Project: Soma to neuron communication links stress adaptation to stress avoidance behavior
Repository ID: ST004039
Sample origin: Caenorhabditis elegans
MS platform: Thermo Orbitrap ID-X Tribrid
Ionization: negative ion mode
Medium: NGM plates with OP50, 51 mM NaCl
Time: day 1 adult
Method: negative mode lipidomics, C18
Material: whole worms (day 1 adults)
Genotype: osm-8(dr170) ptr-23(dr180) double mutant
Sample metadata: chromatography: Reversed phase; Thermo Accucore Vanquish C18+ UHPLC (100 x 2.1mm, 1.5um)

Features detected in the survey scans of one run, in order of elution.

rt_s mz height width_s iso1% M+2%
796 485.312 4.9e4 15 - -
796 429.322 4.3e4 11 - -
797 685.504 2.0e5 12 - -
797 527.504 2.0e5 9 39 -
797 699.577 1.6e5 9 45 -
797 311.114 5.5e4 85 - -
797 404.200 5.3e4 105 - -
797 1008.612 4.8e4 9 - -
797 520.284 4.4e4 43 - -
799 859.650 1.8e5 9 67 -
799 822.526 7.2e4 8 - -
799 372.174 4.4e4 11 - -
800 725.528 1.5e5 24 28 -
802 690.507 3.4e5 9 46 -
802 301.093 5.1e4 193 - -
803 851.648 2.9e5 9 60 -
803 673.504 1.4e5 49 - -
803 774.565 7.4e4 8 - -
803 267.160 5.3e4 183 - -
803 479.249 4.5e4 24 - -
803 563.307 4.5e4 32 - -
803 435.187 4.3e4 24 - -
805 449.361 2.0e5 8 - -
805 619.443 1.2e5 8 - -
805 559.276 4.2e4 14 - -
806 457.426 2.6e5 9 25 -
806 727.528 2.1e5 11 - -
806 744.555 6.7e4 20 - -
806 438.395 5.6e4 6 - -
806 337.236 5.0e4 29 - -
806 453.234 4.5e4 12 - -
806 481.229 4.3e4 15 - -
808 762.544 2.8e5 9 50 -
808 860.541 9.6e4 8 - -
809 852.612 2.1e5 9 61 -
809 894.622 1.4e5 12 59 -
809 334.159 5.3e4 149 - -
809 748.548 5.3e4 6 - -
809 577.481 5.2e4 6 - -
809 389.145 4.5e4 49 - -
811 635.489 6.6e4 20 - -
811 798.564 6.5e4 12 - -
812 772.549 3.0e5 11 46 -
812 596.526 2.0e5 8 43 -
812 736.528 1.7e5 11 47 -
812 782.570 1.1e5 11 62 -
812 698.512 1.0e5 12 - -
812 437.306 9.8e4 9 - -
812 674.509 8.6e4 20 - -
812 828.575 4.5e4 8 - -
814 729.624 1.7e5 8 41 -
814 836.542 1.3e5 9 49 -
814 792.554 7.3e4 8 - -
815 717.526 1.5e5 15 21 -
817 628.552 3.0e5 8 42 -
817 810.564 2.1e5 12 53 -
817 906.622 2.0e5 9 48 -
817 848.541 1.1e5 9 47 -
817 900.594 5.9e4 8 - -
818 770.570 2.9e5 9 42 -
820 776.580 3.2e5 8 41 -
820 710.314 1.8e5 9 24 -
820 713.288 1.7e5 9 35 -
820 723.520 1.6e5 12 - -
820 952.625 1.2e5 9 53 -
821 626.536 2.9e5 8 42 -
821 453.431 8.1e4 9 - -
823 566.515 1.2e5 8 - -
824 964.624 2.0e5 9 58 -
824 774.544 1.4e5 9 58 -
826 782.569 1.3e5 9 - -
826 712.527 6.3e4 32 - -
826 404.200 5.3e4 88 - -
828 830.531 3.3e5 9 50 14
828 690.507 3.2e5 9 37 -
828 413.218 1.2e5 495 - -
828 475.218 1.1e5 241 - -
828 416.022 6.6e4 30 - -
828 469.353 5.6e4 79 - -
828 405.249 4.8e4 91 - -
828 543.317 4.5e4 90 - -
828 446.247 4.4e4 32 - -
829 417.213 2.7e5 809 - -
829 477.234 2.1e5 683 24 -
829 939.664 1.8e5 8 46 -
829 662.511 1.1e5 12 - -
829 711.520 8.2e4 11 - -
829 529.301 6.6e4 250 - -
829 509.260 6.5e4 82 - -
829 565.286 5.0e4 17 - -
829 513.306 4.8e4 21 - -
829 563.271 4.6e4 59 - -
829 309.280 4.4e4 32 - -
829 469.317 4.2e4 41 - -
831 699.520 2.9e5 11 - -
831 1466.058 1.3e5 6 70 -
831 811.629 9.4e4 6 - -
831 388.205 6.2e4 135 - -
831 485.312 5.9e4 21 - -
831 557.296 4.8e4 23 - -
831 520.284 4.4e4 26 - -
831 254.221 4.4e4 73 - -
831 547.239 4.2e4 12 - -
832 419.228 2.1e5 709 - -
832 471.260 9.2e4 27 - -
832 387.238 8.9e4 472 - -
832 432.232 7.3e4 75 - -
832 421.244 6.3e4 70 - -
832 467.374 6.1e4 20 - -
832 401.291 5.5e4 11 - -
832 549.255 5.4e4 20 - -
832 331.213 5.3e4 219 - -
832 371.134 5.2e4 81 - -
832 471.296 4.9e4 35 - -
832 497.384 4.7e4 20 - -
832 415.306 4.3e4 44 - -
832 416.200 4.2e4 68 - -
834 545.457 2.4e5 9 34 -
834 629.500 1.2e5 6 - -
834 547.276 1.1e5 26 - -
834 493.229 9.1e4 126 - -
834 519.317 7.8e4 27 - -
834 1434.054 7.4e4 8 82 -
834 463.254 7.2e4 40 - -
834 457.317 6.3e4 30 - -
834 499.254 6.1e4 103 - -
834 559.276 5.9e4 52 - -
834 800.581 5.7e4 9 - -
834 551.271 5.6e4 67 - -
834 573.328 5.4e4 85 - -
834 453.358 5.3e4 33 - -
834 376.206 5.1e4 27 - -
834 345.119 5.1e4 15 - -
834 409.296 4.8e4 44 - -
834 577.323 4.7e4 44 - -
835 1486.085 3.0e5 8 83 52
835 1460.070 2.4e5 9 107 46
835 798.526 2.0e5 15 45 -
835 477.270 1.6e5 126 - -
835 385.259 9.8e4 390 - -
835 457.280 9.1e4 30 - -
835 413.254 7.9e4 362 - -
835 474.286 6.4e4 52 - -
835 491.213 6.0e4 21 - -
835 623.489 5.7e4 20 - -
835 589.323 5.3e4 40 - -
835 455.301 4.8e4 67 - -
835 323.150 4.5e4 59 - -
837 774.565 3.4e5 9 44 -
837 357.192 2.5e5 738 - -
837 798.564 1.6e5 12 52 -
837 501.270 1.0e5 122 - -
837 742.495 9.8e4 6 - -
837 1490.117 8.4e4 9 106 -
837 507.244 6.9e4 64 - -
837 591.338 6.5e4 355 - -
837 483.369 5.5e4 100 - -
837 327.108 5.2e4 14 - -
837 507.281 4.7e4 62 - -
837 513.234 4.5e4 12 - -
837 389.254 4.4e4 43 - -
838 772.549 3.2e5 9 51 -
838 803.627 1.4e5 11 52 -
838 802.559 7.2e4 9 - -
838 402.221 4.8e4 94 - -
838 460.263 4.4e4 26 - -
840 700.526 1.7e5 27 46 -
840 914.609 1.3e5 9 55 -
840 790.405 1.3e5 11 60 -
840 513.270 5.4e4 90 - -
840 294.179 4.8e4 20 - -
840 439.379 4.3e4 15 - -
840 270.215 4.2e4 21 - -
841 302.165 3.5e5 12 24 12
843 346.159 6.6e4 184 - -
843 321.192 5.1e4 146 - -
844 812.580 8.5e4 17 - -
844 830.591 7.2e4 9 55 -
844 587.307 5.2e4 41 - -
844 409.332 5.0e4 26 - -
844 471.332 4.9e4 21 - -
846 639.568 7.7e4 8 - -
846 787.596 7.4e4 6 - -
846 598.541 5.1e4 6 - -
846 545.333 4.7e4 8 - -
847 753.624 1.2e5 9 - -
847 847.581 1.0e5 9 52 -
847 1008.611 5.0e4 6 - -
849 736.528 2.5e5 14 50 -
849 615.520 1.5e5 8 - -
850 738.545 9.7e4 14 - -
850 715.528 6.6e4 8 - -
850 792.554 5.3e4 6 - -
852 848.541 1.7e5 8 39 -
853 653.572 1.9e5 9 50 -
853 683.582 4.5e4 6 - -
855 832.547 1.6e5 9 57 -
855 597.492 1.3e5 8 - -
855 728.523 7.0e4 8 - -
856 836.613 7.5e4 8 - -
858 915.641 2.0e5 9 52 -
858 816.620 2.0e5 8 59 -
858 621.473 8.4e4 9 - -
858 727.547 5.7e4 6 - -
858 697.562 5.3e4 6 - -
859 798.526 1.2e5 9 66 -
859 806.591 1.0e5 11 55 -
859 828.575 9.4e4 14 57 -
859 485.275 6.1e4 216 - -
859 467.338 5.0e4 9 - -
859 357.264 4.9e4 15 - -
859 503.213 4.4e4 27 - -
861 403.270 8.9e4 254 - -
861 649.505 6.4e4 14 - -
861 850.557 5.6e4 11 - -
863 774.564 3.3e5 9 49 13
863 661.505 2.9e5 14 43 -
863 685.562 1.9e5 8 44 -
863 675.533 1.7e5 8 54 -
863 761.593 1.6e5 6 - -
863 467.374 4.2e4 24 - -
864 894.622 2.1e5 9 74 -
864 940.624 1.1e5 21 53 -
864 914.609 9.9e4 12 - -
864 796.638 4.7e4 6 - -
864 491.213 4.6e4 15 - -
864 573.291 4.2e4 8 - -
866 896.637 2.3e5 9 42 -
866 493.462 1.4e5 14 41 -
866 764.559 1.3e5 8 - -
866 288.117 4.5e4 21 - -
867 702.495 1.9e5 11 45 -
867 313.078 1.5e5 9 - -
867 642.568 1.4e5 8 - -
867 806.532 9.0e4 6 - -
867 761.535 8.3e4 6 - -
869 686.512 1.5e5 9 52 -
869 798.564 1.2e5 6 - -
869 685.504 1.1e5 9 - -
869 952.624 6.6e4 6 - -
869 794.531 6.5e4 12 - -
869 297.047 5.6e4 6 - -
869 466.310 4.2e4 20 - -
870 738.544 2.1e5 14 44 -
870 301.093 6.7e4 32 - -
870 675.476 6.4e4 8 - -
870 295.155 5.5e4 12 - -
870 415.306 5.3e4 14 - -
870 453.234 4.6e4 26 - -
870 563.271 4.5e4 23 - -
872 824.541 3.6e5 9 50 13
872 754.538 1.8e5 8 62 -
872 363.202 1.5e5 647 - -
872 1486.085 1.4e5 5 - -
872 521.260 6.6e4 88 - -
873 727.548 1.7e5 9 - -
873 762.543 1.5e5 9 - -
873 812.579 1.4e5 6 - -
873 309.171 8.9e4 157 - -
873 437.239 5.2e4 58 - -
873 389.145 5.0e4 55 - -
873 270.252 4.7e4 91 - -
873 416.022 4.6e4 30 - -
873 517.229 4.5e4 14 - -
873 551.307 4.3e4 24 - -
873 448.227 4.2e4 35 - -
875 433.208 2.5e5 939 - -
875 848.645 2.1e5 8 75 -
875 1474.085 1.6e5 6 81 -
875 947.666 7.9e4 6 - -
875 559.312 7.1e4 87 - -
875 563.307 7.1e4 49 - -
875 483.332 5.9e4 24 - -
875 367.176 5.3e4 34 - -
875 453.358 4.7e4 35 - -
875 309.280 4.4e4 37 - -
875 565.286 4.2e4 11 - -
875 479.250 4.2e4 21 - -
876 685.598 3.5e5 8 54 -
876 623.489 1.9e5 8 40 -
876 842.628 7.8e4 9 - -
876 760.549 7.6e4 6 - -
876 529.301 6.1e4 84 - -
876 485.312 5.9e4 21 - -
876 409.296 5.2e4 15 - -
876 513.307 5.1e4 15 - -
878 820.606 3.1e5 8 55 -
878 884.637 1.5e5 9 55 -
878 868.567 1.4e5 8 - -
878 357.228 1.0e5 561 - -
878 529.265 7.2e4 81 - -
878 427.343 4.9e4 21 - -
878 474.286 4.5e4 15 - -
879 772.585 1.5e5 9 46 -
879 830.627 9.2e4 8 - -
879 816.575 8.1e4 6 - -
879 485.239 6.8e4 140 - -
879 631.479 6.7e4 6 - -
879 402.221 4.4e4 20 - -
879 587.307 4.4e4 26 - -
879 543.317 4.2e4 32 - -
881 295.228 6.9e4 140 - -
881 832.548 6.9e4 8 - -
881 649.504 6.5e4 18 - -
881 397.259 5.3e4 82 - -
881 349.187 5.1e4 27 - -
881 455.374 4.6e4 11 - -
882 731.570 1.3e5 8 - -
882 784.585 7.3e4 15 - -
882 281.176 4.6e4 32 - -
882 559.276 4.3e4 41 - -
882 267.160 4.3e4 15 - -
884 780.554 1.9e5 17 52 -
884 283.228 1.1e5 561 - -
884 477.307 5.0e4 40 - -
884 545.333 4.8e4 61 - -
884 920.637 4.8e4 9 - -
884 527.249 4.5e4 17 - -
885 844.606 1.5e5 12 44 -
885 463.377 9.1e4 8 - -
885 325.275 6.0e4 96 - -
885 835.582 5.0e4 8 - -
887 834.577 5.8e4 11 - -
887 397.296 5.7e4 56 - -
887 471.296 4.8e4 29 - -
887 353.306 4.6e4 81 - -
887 491.213 4.4e4 8 - -
888 861.597 1.2e5 14 49 -
888 667.552 7.8e4 6 - -
888 914.609 7.1e4 8 - -
890 687.520 3.4e5 17 - -
890 740.560 2.2e5 9 46 -
890 642.568 1.2e5 6 - -
890 1022.627 5.8e4 11 - -
890 443.301 5.3e4 149 - -
891 365.267 9.3e4 37 - -
893 572.432 2.5e5 9 40 -
893 682.599 1.3e5 6 - -
893 640.552 1.1e5 11 - -
893 800.580 9.6e4 11 - -
893 796.547 9.4e4 11 - -
893 828.611 7.1e4 6 - -
893 314.010 5.5e4 34 - -
893 337.236 4.8e4 24 - -
893 345.119 4.2e4 65 - -
894 704.523 2.3e5 8 45 -
894 674.513 1.6e5 9 - -
894 435.187 4.6e4 26 - -
894 261.171 4.4e4 27 - -
896 812.580 1.7e5 11 52 -
896 854.627 6.5e4 8 - -
896 270.252 4.7e4 17 - -
898 812.542 3.1e5 9 43 -
898 874.557 1.1e5 8 - -
898 870.582 8.7e4 6 - -
898 945.633 7.3e4 6 - -
898 460.263 5.0e4 14 - -
898 517.229 4.7e4 47 - -
899 820.606 2.3e5 8 44 -
899 847.653 1.7e5 9 71 51
899 816.575 1.6e5 11 55 -
899 598.516 1.4e5 9 - -
899 695.503 5.7e4 6 - -
899 301.093 5.2e4 12 - -
899 297.098 5.0e4 38 - -
899 302.133 4.4e4 18 - -
901 808.547 1.9e5 8 42 -
901 561.328 4.7e4 100 - -
901 309.280 4.4e4 21 - -
901 327.108 4.3e4 30 - -
901 478.237 4.2e4 41 - -
902 415.306 4.4e4 20 - -
902 443.301 4.3e4 38 - -
904 672.578 2.5e5 8 44 -
904 850.557 1.6e5 8 71 -
904 612.557 1.4e5 8 - -
904 834.558 6.6e4 9 - -
904 611.489 6.1e4 12 - -
904 491.213 4.8e4 14 - -
905 784.585 3.5e5 9 43 -
905 713.593 2.1e5 8 - -
905 748.386 1.8e5 6 - -
905 899.646 1.1e5 9 68 -
905 966.640 9.0e4 6 - -
905 804.531 7.7e4 6 - -
905 954.640 7.1e4 9 - -
905 463.328 4.5e4 20 - -
905 254.221 4.3e4 30 - -
905 690.495 4.2e4 6 - -
907 745.538 8.2e4 6 - -
907 782.531 7.2e4 6 - -
907 339.217 4.3e4 41 - -
908 843.692 2.2e5 6 - -
908 776.559 8.0e4 6 - -
908 719.314 5.8e4 15 - -
908 420.232 5.2e4 277 - -
908 589.287 4.6e4 29 - -
908 563.271 4.3e4 52 - -
910 832.547 3.0e5 8 52 -
911 842.590 8.2e4 6 - -
